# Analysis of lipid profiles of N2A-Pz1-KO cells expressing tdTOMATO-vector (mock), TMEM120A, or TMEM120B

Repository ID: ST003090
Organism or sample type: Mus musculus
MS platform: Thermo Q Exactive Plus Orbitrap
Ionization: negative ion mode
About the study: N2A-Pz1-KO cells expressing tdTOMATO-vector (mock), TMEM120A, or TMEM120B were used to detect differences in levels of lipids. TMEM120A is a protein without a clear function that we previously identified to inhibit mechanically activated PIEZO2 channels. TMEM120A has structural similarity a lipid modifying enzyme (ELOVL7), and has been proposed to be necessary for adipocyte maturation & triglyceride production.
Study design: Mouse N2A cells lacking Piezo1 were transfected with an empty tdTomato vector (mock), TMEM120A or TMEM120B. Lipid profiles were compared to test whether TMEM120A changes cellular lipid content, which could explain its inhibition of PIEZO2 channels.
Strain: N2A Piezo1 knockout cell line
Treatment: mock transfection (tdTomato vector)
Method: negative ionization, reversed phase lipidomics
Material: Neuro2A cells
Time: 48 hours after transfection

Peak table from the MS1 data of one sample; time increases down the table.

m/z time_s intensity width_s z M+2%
211.1341 365 8.3e4 4 - -
213.1498 369 9.5e4 4 - -
213.1498 373 1.0e5 39 - -
227.0541 377 6.9e4 4 - -
211.0977 381 4.2e4 16 - -
206.0071 382 1.0e5 11 - -
209.1548 383 6.7e4 12 1 -
254.1480 384 5.9e4 13 - -
206.0071 389 8.9e4 11 - -
444.9727 389 1.6e5 21 - -
461.1817 390 2.5e5 15 - -
234.9759 390 1.4e5 10 - -
462.1851 393 6.7e4 13 - -
220.9960 394 6.4e4 14 - -
250.9761 395 1.3e5 29 - -
477.1766 395 5.1e4 13 1 -
211.0977 395 4.4e4 18 - -
421.1424 396 6.9e4 11 1 34
315.1813 396 4.9e4 20 1 -
285.1262 397 1.0e5 18 1 -
234.9758 398 1.5e5 6 - -
206.0071 398 8.9e4 6 - -
431.1713 398 6.5e4 10 1 -
229.1445 398 6.1e4 12 - -
227.0541 398 7.4e4 23 - -
203.0232 401 6.3e4 71 - -
220.9959 403 4.8e4 3 - -
218.0065 404 1.7e5 10 - -
447.1344 404 2.5e5 12 - -
234.9759 404 1.1e5 5 1 -
494.9694 405 2.4e5 37 - -
239.1290 405 1.4e5 23 - -
448.1377 406 5.5e4 10 1 -
220.9960 406 5.5e4 16 - -
248.0801 407 4.1e4 26 - -
229.1446 409 6.6e4 11 - -
234.9759 409 1.0e5 3 - -
206.0071 412 8.7e4 6 - -
556.2896 413 8.6e4 15 1 -
223.0283 413 1.6e5 4 - -
218.0065 413 1.4e5 7 - -
234.9759 414 1.1e5 14 - -
213.1497 414 8.2e4 18 - -
217.0348 416 4.3e4 31 - -
223.0284 416 1.9e5 3 - -
227.0541 417 7.6e4 7 - -
240.0594 418 1.5e5 21 - -
454.2212 418 6.0e4 13 1 -
240.0631 418 5.9e4 20 - -
223.0284 419 2.2e5 5 - -
229.1445 419 6.3e4 16 - -
309.1708 420 1.2e5 20 - -
270.2075 422 4.8e4 18 - -
241.0566 423 1.0e5 12 - -
544.9660 423 9.5e4 20 1 -
497.1672 423 4.4e4 48 - -
243.1602 424 8.9e4 12 - -
206.0071 424 9.6e4 15 - -
315.2289 424 6.4e4 18 1 -
267.1602 426 1.3e5 56 - -
251.1653 426 1.1e5 15 - -
245.1758 426 2.2e5 13 1 -
218.0311 426 1.2e5 4 - -
240.1323 426 5.6e4 8 - -
225.1497 427 1.0e5 11 - -
227.0541 428 8.6e4 5 - -
223.0284 431 1.2e5 9 - -
343.1762 431 5.0e4 56 - -
287.1501 432 7.0e4 12 1 -
285.1167 432 4.6e4 24 - -
223.1340 433 1.1e5 10 1 -
229.1445 434 6.2e4 50 - -
327.1814 438 7.4e4 57 1 -
206.0071 438 9.4e4 28 - -
594.9632 439 7.0e4 15 - -
227.0541 441 8.1e4 3 - -
294.1791 441 7.7e4 19 - -
261.0417 441 4.1e4 29 - -
263.1323 443 5.6e4 12 - -
359.2915 443 7.0e4 10 - -
241.1810 445 6.8e4 18 - -
343.2125 446 5.5e4 16 - -
227.0541 447 8.8e4 3 1 -
422.3277 447 7.7e4 11 1 -
218.0317 449 1.1e5 3 - -
241.1810 451 7.6e4 7 - -
365.1758 452 4.7e4 30 - -
293.1793 454 3.0e5 12 1 7
243.1602 454 6.9e4 18 - -
644.9599 455 7.1e4 16 - -
243.1966 455 7.9e4 15 - -
241.1810 456 8.3e4 5 - -
255.1966 456 1.1e5 21 - -
227.0541 457 1.1e5 11 - -
241.1446 458 1.7e5 35 - -
401.3020 460 1.8e5 12 - -
421.1551 460 1.1e5 11 1 30
239.1290 461 1.1e5 12 - -
446.2029 462 1.8e5 11 1 -
213.1497 462 9.5e4 48 1 -
448.1741 463 8.6e4 11 - -
362.2910 464 1.5e5 18 - -
431.1839 464 5.8e4 13 - -
402.3053 464 4.1e4 15 - -
243.1601 464 7.8e4 33 - -
280.1667 465 4.2e4 11 - -
467.2438 465 2.7e5 20 1 -
226.1530 466 6.8e4 31 - -
309.1528 466 6.3e4 13 - -
373.0104 467 1.5e5 139 1 -
409.1664 467 8.6e4 13 - -
351.1286 467 4.9e4 10 - -
227.1653 468 9.1e4 102 - -
498.2832 468 6.1e4 11 - -
483.2619 468 4.6e4 4 - -
429.1539 468 2.0e5 13 - -
241.1809 468 1.3e5 66 - -
323.1063 468 7.5e4 13 - -
694.9576 468 7.0e4 14 - -
405.1425 468 6.9e4 8 - -
531.3024 468 4.2e4 7 - -
511.1566 469 1.2e5 13 - -
243.0855 469 9.9e4 30 - -
593.1597 469 5.7e4 13 - -
237.1108 469 4.9e4 10 - -
350.1252 469 3.1e5 13 - -
266.1475 469 1.8e5 15 - -
249.1495 469 1.5e5 15 - -
371.1721 469 8.6e4 12 - -
553.2842 469 5.9e4 9 - -
370.1758 469 4.8e4 10 - -
674.1846 470 7.9e4 9 1 -
430.1572 470 4.3e4 14 - -
277.1478 471 5.7e4 16 - -
333.1351 471 5.7e4 15 - -
697.0266 471 6.9e4 13 - -
265.0099 471 4.4e4 10 - -
227.0539 472 1.3e5 18 1 -
211.1339 472 1.1e5 16 1 -
482.2541 472 6.2e4 4 - -
201.1496 472 6.2e4 37 - -
222.0771 472 6.9e4 29 - -
309.1740 472 5.6e4 19 - -
283.1551 473 8.3e4 82 - -
693.0329 473 5.5e4 11 - -
269.2119 474 6.6e4 10 - -
379.1558 475 1.3e5 13 1 -
695.0297 475 1.1e5 9 - -
313.2383 475 6.9e4 26 1 -
367.2119 475 5.0e4 21 - -
313.0783 475 2.7e5 15 - -
338.1316 475 7.6e4 6 - -
314.0778 476 6.0e4 11 - -
284.9249 476 4.7e4 14 - -
255.1602 477 2.2e5 30 - -
208.0978 477 9.3e4 20 1 -
229.1808 478 1.4e5 18 - -
495.3799 478 7.2e4 10 1 -
315.0751 478 5.4e4 7 - -
282.9279 478 1.1e5 20 - -
470.0324 478 4.3e4 7 - -
227.0540 479 1.7e5 10 - -
461.1588 479 5.1e4 11 - -
218.0316 479 2.0e5 2 - -
280.9308 479 1.1e5 22 - -
319.9078 479 4.9e4 19 - -
531.0444 479 4.8e4 71 - -
487.9008 480 1.2e5 21 - -
498.2469 480 5.6e4 15 - -
266.1474 481 5.9e4 6 - -
279.1602 481 5.3e4 11 - -
744.9539 481 7.5e4 13 - -
306.0263 481 6.3e4 77 - -
403.1324 481 4.2e4 13 - -
239.1264 482 1.4e5 12 - -
354.2647 482 6.8e4 23 - -
322.8985 483 5.9e4 18 - -
321.1293 483 5.1e4 11 - -
201.1132 483 4.5e4 18 - -
552.9068 483 4.3e4 20 - -
466.8472 484 1.1e5 20 - -
476.8759 484 6.4e4 22 - -
491.8690 484 2.2e5 21 - -
493.8660 484 1.9e5 20 1 48
455.0134 484 1.0e5 90 1 -
355.2124 484 7.4e4 15 - -
468.8442 484 5.5e4 20 - -
462.8531 484 5.1e4 15 - -
320.9015 485 2.3e5 22 - -
383.1760 485 1.5e5 12 1 -
537.0162 485 5.6e4 80 - -
472.8818 485 5.3e4 8 - -
550.9098 485 5.0e4 21 - -
617.2733 485 6.8e4 17 - -
273.2070 485 6.7e4 10 - -
371.2437 485 6.2e4 13 - -
215.1652 486 1.2e5 31 1 -
464.8501 486 9.9e4 18 - -
455.2413 486 6.6e4 17 - -
489.8978 486 2.4e5 22 - -
